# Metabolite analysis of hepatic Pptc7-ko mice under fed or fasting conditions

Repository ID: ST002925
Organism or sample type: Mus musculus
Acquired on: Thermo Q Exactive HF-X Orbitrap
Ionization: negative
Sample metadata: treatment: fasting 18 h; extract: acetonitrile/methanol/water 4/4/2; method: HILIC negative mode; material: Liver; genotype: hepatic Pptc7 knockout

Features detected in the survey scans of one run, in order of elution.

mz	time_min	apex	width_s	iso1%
337.236	3.61	5.7e5	46	-
434.861	3.62	3.7e6	74	29
474.853	3.62	1.1e6	68	27
392.851	3.62	7.4e5	66	29
452.817	3.62	5.3e5	23	-
414.887	3.63	1.1e6	67	-
494.828	3.63	9.9e5	47	-
512.838	3.63	9.1e5	65	-
313.931	3.63	9.0e5	27	-
310.956	3.63	6.2e5	32	-
516.810	3.63	5.7e5	57	39
470.828	3.63	5.3e5	22	28
135.970	3.64	2.4e6	26	-
572.805	3.64	7.3e5	62	38
112.039	3.68	1.2e6	21	-
137.035	3.68	6.5e5	34	-
135.970	3.71	2.4e6	22	-
85.003	3.71	2.0e6	18	-
244.897	3.71	9.3e5	33	-
116.024	3.72	1.6e6	44	-
222.026	3.72	6.7e5	40	-
91.029	3.75	9.5e5	12	-
112.039	3.76	1.5e6	6	-
117.045	3.77	1.0e6	4	-
294.942	3.77	5.7e5	55	-
456.843	3.77	5.3e5	61	-
257.176	3.78	2.6e6	23	-
112.039	3.80	1.5e6	10	-
119.975	3.85	2.5e6	17	-
91.029	3.85	9.1e5	3	-
279.157	3.85	5.9e5	19	-
108.019	3.86	2.5e6	26	-
303.059	3.88	1.2e6	22	-
516.288	3.89	2.3e6	38	-
688.300	3.89	7.0e5	23	38
151.059	3.90	1.0e6	18	-
124.001	3.91	1.5e6	4	-
117.045	3.93	3.0e6	13	-
150.905	3.93	2.4e6	4	-
151.144	3.93	1.4e6	3	-
210.103	3.94	2.7e6	12	-
116.024	3.94	1.7e6	6	-
270.125	3.94	6.7e5	13	-
597.290	3.94	6.1e5	50	-
85.003	3.96	1.7e6	6	-
206.082	3.97	5.5e5	58	-
91.029	3.98	9.5e5	7	-
116.024	4.00	1.6e6	5	-
84.950	4.01	2.7e6	18	-
129.018	4.01	1.3e6	12	-
150.992	4.01	1.1e6	14	-
151.147	4.04	1.1e6	2	-
103.108	4.04	5.6e5	2	-
516.288	4.05	1.9e6	4	-
406.940	4.05	5.7e5	25	-
147.065	4.06	5.5e5	44	-
214.021	4.07	5.0e6	27	-
119.975	4.07	2.2e6	26	-
152.023	4.08	3.0e6	26	9
135.970	4.08	2.3e6	46	-
131.070	4.08	3.4e6	50	-
91.029	4.08	1.0e6	4	-
153.029	4.08	8.7e5	24	-
103.020	4.08	5.3e5	9	-
129.018	4.10	1.8e6	6	-
150.990	4.10	8.8e5	21	-
277.055	4.11	3.8e6	18	10
233.029	4.11	2.5e6	29	-
341.015	4.11	6.7e5	21	-
151.060	4.13	9.2e5	16	-
111.008	4.17	1.3e6	13	-
103.020	4.17	7.1e5	3	-
134.046	4.20	1.3e6	3	-
116.024	4.22	1.5e6	3	-
124.001	4.23	1.8e6	82	-
93.008	4.23	1.2e6	23	-
91.029	4.23	8.7e5	4	-
173.100	4.23	7.8e5	58	-
254.101	4.27	5.8e5	57	-
116.024	4.28	1.7e6	6	-
134.046	4.28	1.5e6	11	-
91.029	4.28	8.9e5	4	-
84.950	4.30	2.7e6	20	-
85.003	4.31	1.8e6	8	-
102.971	4.33	2.8e6	5	-
103.108	4.33	1.5e6	8	-
103.020	4.37	1.3e6	12	-
298.127	4.38	6.8e5	19	-
85.003	4.40	1.8e6	34	-
91.029	4.40	1.0e6	13	-
138.055	4.40	8.4e5	63	-
103.093	4.40	5.8e5	2	-
103.019	4.41	1.3e6	3	-
102.984	4.42	7.2e5	5	-
101.023	4.43	1.5e6	79	-
102.971	4.45	3.2e6	2	-
103.106	4.45	2.0e6	2	-
517.283	4.45	7.1e5	29	-
84.950	4.49	2.6e6	20	-
105.043	4.49	1.7e6	20	-
87.044	4.49	9.1e5	44	-
199.027	4.51	2.6e6	62	-
116.024	4.51	1.7e6	19	-
122.975	4.51	1.5e6	93	-
186.046	4.51	7.4e5	61	-
131.034	4.51	7.7e5	50	-
117.055	4.52	1.3e6	24	-
116.927	4.53	2.9e6	7	-
134.046	4.53	1.4e6	30	-
91.029	4.53	9.1e5	4	-
163.006	4.53	5.5e5	38	-
162.041	4.55	7.4e5	26	-
277.005	4.56	4.6e6	53	-
93.008	4.56	1.2e6	43	-
354.982	4.56	7.0e5	43	17
358.954	4.57	2.1e6	51	-
165.018	4.57	9.5e5	47	-
418.922	4.57	8.0e5	44	-
208.028	4.57	7.7e5	29	-
458.913	4.57	5.4e5	32	-
103.058	4.62	1.5e6	17	-
91.029	4.64	9.8e5	3	-
201.016	4.64	5.8e5	53	-
103.020	4.64	1.5e6	15	-
102.984	4.64	5.9e5	2	-
120.995	4.66	7.1e5	50	-
640.314	4.67	9.8e5	30	-
267.046	4.68	5.4e5	46	-
119.975	4.69	2.2e6	16	-
116.927	4.70	2.9e6	6	-
116.024	4.70	1.6e6	12	-
91.029	4.74	8.1e5	7	-
80.868	4.74	7.1e5	11	-
298.987	4.74	6.1e5	58	-
78.872	4.74	5.8e5	12	-
71.013	4.75	2.7e6	21	-
169.849	4.75	1.0e6	32	-
103.020	4.76	1.3e6	9	-
103.106	4.77	2.4e6	10	-
80.962	4.77	7.2e5	12	-
78.963	4.77	6.4e5	7	-
252.935	4.79	2.5e6	21	12
87.008	4.80	1.2e6	159	-
271.949	4.80	6.9e5	20	-
165.894	4.81	1.2e6	20	-
174.011	4.81	5.4e5	47	-
116.928	4.82	2.8e6	10	-
167.851	4.82	7.5e5	29	-
103.020	4.84	1.4e6	4	-
163.896	4.85	1.2e6	22	-
135.970	4.87	1.8e6	5	-
71.013	4.88	3.1e6	36	-
103.058	4.88	1.3e6	7	-
111.008	4.90	3.5e6	43	-
84.950	4.90	2.5e6	11	-
116.024	4.90	1.5e6	5	-
85.028	4.90	1.1e6	72	-
91.029	4.90	1.1e6	9	-
296.070	4.91	8.8e5	50	-
167.016	4.92	5.9e5	7	-
79.956	4.93	6.7e5	18	-
91.029	4.94	8.8e5	4	-
312.112	4.95	9.9e5	20	-
83.013	4.95	8.3e5	57	-
347.025	4.95	8.2e5	44	-
116.927	4.96	2.7e6	4	-
208.064	4.99	6.5e5	21	-
102.984	5.00	5.4e5	5	-
119.975	5.01	2.0e6	17	-
144.001	5.01	1.0e6	59	-
99.008	5.02	4.6e6	98	-
112.987	5.02	3.5e6	70	-
85.003	5.02	1.7e6	9	-
145.013	5.02	1.3e6	68	-
116.927	5.03	2.6e6	3	-
84.950	5.03	2.6e6	5	-
103.058	5.03	1.2e6	19	-
119.975	5.04	2.0e6	2	-
255.012	5.04	5.3e5	57	-
135.970	5.05	2.1e6	15	-
91.029	5.05	8.5e5	3	-
103.019	5.08	1.2e6	5	-
79.956	5.11	1.1e6	11	-
102.971	5.12	2.4e6	2	-
165.878	5.12	1.6e6	2	-
167.016	5.12	1.2e6	15	-
166.054	5.12	7.1e5	25	-
79.956	5.14	1.2e6	2	-
103.108	5.14	9.2e5	7	-
166.158	5.14	5.9e5	4	-
103.020	5.15	9.9e5	10	-
135.970	5.16	2.2e6	4	-
91.029	5.19	1.0e6	3	-
79.956	5.20	1.2e6	4	-
167.016	5.21	1.3e6	3	-
165.977	5.21	8.9e5	11	-
85.003	5.22	1.9e6	21	-
103.058	5.23	9.3e5	15	-
116.024	5.24	1.6e6	22	-
91.029	5.24	9.8e5	6	-
103.021	5.24	6.7e5	3	-
267.108	5.25	3.5e6	26	-
292.047	5.25	1.6e6	34	-
167.016	5.25	1.3e6	8	-
165.979	5.25	9.9e5	8	-
166.155	5.27	1.9e6	3	-
165.878	5.27	1.8e6	4	-
103.106	5.27	1.5e6	4	-
102.971	5.27	1.5e6	4	-
166.056	5.27	8.7e5	12	-
301.005	5.29	1.9e6	16	12
248.021	5.30	1.6e6	35	-
206.066	5.31	2.0e6	20	9
226.056	5.32	1.8e6	17	-
199.037	5.32	8.2e5	17	-
516.281	5.32	7.4e5	4	-
163.060	5.33	4.8e6	20	6
119.975	5.33	2.0e6	39	-
79.956	5.34	1.4e6	11	-
255.160	5.34	9.8e5	32	-
103.059	5.34	5.7e5	3	-
116.024	5.36	1.5e6	10	-
93.008	5.37	1.3e6	46	-
106.980	5.37	1.0e6	48	-
91.029	5.37	9.7e5	9	-
169.016	5.37	5.4e5	39	-
71.013	5.39	1.9e6	44	-
250.995	5.40	2.1e6	43	-
167.016	5.40	1.3e6	4	-
159.964	5.40	6.4e5	274	-
116.928	5.42	2.4e6	8	-
85.999	5.42	8.6e5	49	-
135.970	5.42	2.3e6	15	-
167.017	5.44	1.2e6	15	-
165.979	5.44	9.1e5	3	-
165.879	5.46	1.8e6	3	-
166.158	5.46	8.4e5	5	-
79.956	5.47	1.2e6	4	-
91.029	5.47	9.3e5	3	-
91.029	5.52	9.7e5	4	-
244.897	5.53	1.2e6	78	-
166.154	5.54	8.9e5	13	-
79.956	5.55	1.2e6	3	-
116.928	5.57	2.5e6	11	-
135.970	5.69	2.2e6	13	-
85.003	5.69	1.9e6	23	-
116.024	5.71	1.8e6	32	-
124.001	5.71	1.7e6	34	-
134.046	5.71	1.3e6	68	-
116.928	5.72	2.4e6	16	-
91.029	5.72	9.4e5	5	-
91.029	5.75	8.6e5	2	-
572.805	5.76	5.4e5	61	-
91.029	5.79	9.5e5	2	-
177.040	5.86	2.4e6	19	-
91.029	5.88	9.0e5	2	-
96.959	5.88	6.7e5	4	-
93.008	5.89	1.2e6	18	-
140.908	5.91	6.7e5	24	-
146.850	5.91	6.0e5	25	-
154.876	5.91	6.0e5	25	-
516.288	5.92	1.9e6	20	-
91.029	5.94	9.8e5	7	-
116.928	6.00	2.4e6	5	-
746.514	6.09	1.1e6	18	47
151.025	6.10	8.9e5	38	-
134.046	6.14	1.2e6	27	-
91.029	6.14	1.0e6	7	-
168.033	6.15	2.1e6	16	-
116.928	6.23	2.3e6	17	-
124.001	6.23	1.7e6	38	-
91.029	6.23	9.3e5	3	-
116.024	6.25	1.8e6	17	-
85.999	6.25	7.0e5	45	-
162.982	6.26	1.7e6	344	-
93.008	6.26	1.4e6	21	-
162.939	6.26	1.3e6	274	-
722.513	6.27	1.3e6	19	41
597.291	6.27	8.9e5	41	-
723.981	6.32	1.7e6	26	-
596.288	6.35	2.7e6	60	-
723.479	6.35	2.3e6	19	-
870.527	6.35	5.8e5	18	-
351.221	6.35	5.8e5	66	-
116.024	6.37	1.7e6	4	-
116.928	6.38	2.3e6	6	-
91.029	6.38	9.2e5	7	-
116.933	6.38	9.1e5	35	-
135.970	6.39	3.0e6	48	-
85.003	6.39	1.9e6	14	-
190.054	6.40	1.6e6	17	-
786.508	6.43	1.4e6	16	-
116.024	6.44	1.6e6	5	-
489.277	6.44	6.0e5	34	-
98.024	6.46	1.3e6	31	-
872.542	6.47	6.3e5	19	-
84.950	6.48	2.8e6	84	-
119.975	6.48	2.0e6	12	-
91.029	6.48	1.1e6	3	-
787.512	6.49	7.8e5	19	-
776.524	6.49	7.2e5	11	-
192.070	6.50	6.6e5	42	-
516.288	6.51	3.1e6	35	-
93.008	6.52	1.3e6	47	-
84.950	6.53	3.0e6	33	-
191.019	6.53	1.3e6	78	-
135.970	6.54	2.4e6	3	-
710.472	6.54	7.4e5	16	76
845.515	6.55	1.5e6	12	-
517.284	6.55	9.3e5	46	-
849.545	6.55	6.7e5	15	-
530.279	6.55	5.6e5	23	-
724.485	6.58	1.8e6	32	60
848.541	6.58	1.5e6	16	-
199.996	6.58	9.7e5	16	-
936.474	6.58	9.6e5	11	55
846.524	6.58	7.4e5	20	35
135.970	6.59	2.5e6	5	-
116.024	6.59	1.7e6	6	-
760.493	6.60	3.3e6	13	54
68.013	6.60	1.0e6	298	-
752.524	6.60	9.4e5	11	-
725.492	6.60	9.0e5	18	-
116.928	6.61	2.2e6	34	-
98.024	6.61	1.7e6	26	-
91.029	6.61	9.7e5	4	-
119.975	6.62	2.1e6	13	-
197.031	6.63	1.5e6	19	-
736.493	6.64	3.5e6	12	46
844.511	6.64	3.1e6	11	-
820.512	6.64	1.2e6	9	43
485.283	6.64	1.0e6	58	-
954.535	6.64	8.1e5	11	-
91.029	6.64	8.0e5	3	-
431.228	6.64	7.0e5	24	-
711.477	6.64	5.5e5	13	51
226.996	6.65	2.0e6	74	-
208.934	6.65	6.6e5	42	-
135.970	6.70	2.1e6	4	-
157.005	6.71	7.7e5	290	-
372.865	6.71	6.9e5	22	-
328.964	6.71	6.2e5	25	-
91.029	6.71	9.0e5	4	-
156.066	6.72	2.1e6	12	10
435.861	6.75	7.2e5	16	-
311.901	6.76	3.1e6	22	-
135.970	6.76	2.2e6	12	-
204.066	6.76	1.9e6	18	12
116.024	6.76	1.7e6	12	10
114.935	6.76	1.3e6	9	-
352.858	6.76	5.2e5	20	27
370.869	6.77	3.4e6	21	-
312.898	6.77	2.0e6	21	-
494.828	6.77	6.7e5	19	36
117.055	6.78	1.0e6	56	-
822.526	6.78	8.9e5	8	44
430.835	6.78	7.6e5	57	36
253.144	6.78	6.9e5	17	-
824.541	6.78	6.9e5	7	48
294.888	6.79	1.6e6	22	-
235.953	6.80	3.8e6	42	-
134.046	6.80	1.2e6	30	-
313.931	6.80	1.1e6	33	-
256.019	6.80	9.4e5	53	-
119.975	6.81	1.6e6	3	-
474.854	6.82	7.9e5	19	-
712.493	6.83	4.5e6	8	41
796.511	6.83	1.7e6	9	44
148.969	6.83	8.5e5	25	-
293.945	6.83	8.3e5	25	-
728.524	6.83	7.2e5	7	53
294.942	6.83	6.0e5	19	-
178.017	6.85	4.8e6	24	6
136.990	6.85	1.5e6	76	-
371.868	6.86	9.0e5	22	-
310.956	6.86	7.8e5	24	-
512.269	6.86	7.6e5	13	40
274.880	6.86	6.0e5	22	-
94.980	6.87	3.8e6	136	-
119.975	6.87	1.4e6	16	-
91.029	6.87	1.0e6	12	-
140.985	6.87	5.6e5	20	-
98.948	6.87	5.5e5	114	-
156.000	6.90	2.7e6	338	-
116.024	6.90	1.6e6	3	-
305.023	6.90	1.2e6	22	-
392.851	6.90	6.3e5	20	28
124.001	6.91	1.9e6	21	-
167.931	6.91	7.5e5	40	-
207.994	6.92	1.8e6	10	21
234.929	6.93	7.8e5	24	-
91.029	6.95	1.0e6	3	-
124.001	6.96	2.0e6	9	-
85.003	6.96	1.8e6	8	-
116.024	6.96	1.7e6	3	-
349.076	6.96	1.4e6	7	12
135.030	6.96	6.1e5	11	-
173.957	6.97	4.3e6	20	15
174.954	6.97	2.8e6	20	-
155.946	6.97	8.2e5	22	-
